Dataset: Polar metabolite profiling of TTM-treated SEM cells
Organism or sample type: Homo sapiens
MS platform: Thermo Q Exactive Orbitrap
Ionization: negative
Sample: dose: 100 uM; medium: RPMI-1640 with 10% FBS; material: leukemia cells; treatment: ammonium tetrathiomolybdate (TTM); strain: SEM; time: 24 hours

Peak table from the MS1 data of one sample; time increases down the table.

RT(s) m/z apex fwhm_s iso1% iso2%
87 821.576 2.5e6 43 31 9
87 818.557 2.1e6 28 41 -
87 281.248 2.0e6 21 25 -
87 742.540 1.5e6 40 - -
87 868.573 1.1e6 13 57 -
87 265.147 9.1e5 6 - -
87 313.238 7.3e5 13 - -
87 768.557 6.1e5 65 - -
87 866.557 5.8e5 16 47 -
87 700.530 5.3e5 58 - -
87 646.615 5.2e5 13 - -
87 765.530 4.5e5 24 - -
87 365.342 3.8e5 9 - -
87 393.769 3.3e5 10 - -
87 279.232 2.4e5 7 - -
87 807.560 2.4e5 6 - -
88 297.152 2.5e6 13 13 -
88 848.605 2.4e6 68 - -
88 870.589 1.0e6 28 - -
88 844.574 8.5e5 33 - -
88 960.511 7.6e5 9 66 -
88 530.287 4.8e5 18 - -
88 807.596 2.9e5 52 - -
88 873.607 2.7e5 10 - -
89 251.165 2.3e6 16 - -
89 298.942 1.5e6 9 - -
89 337.012 6.9e5 14 - -
89 486.939 6.4e5 9 - -
89 860.612 5.5e5 33 - -
89 421.036 4.5e5 14 - -
89 305.248 2.7e5 13 - -
89 303.015 2.4e5 14 - -
90 423.019 2.1e6 15 - -
90 260.992 1.4e6 17 - -
90 379.026 1.4e6 17 - -
90 185.968 1.1e6 17 - -
90 369.979 1.1e6 8 - -
90 447.133 9.4e5 16 - -
90 334.000 7.9e5 10 - -
90 257.989 7.2e5 11 - -
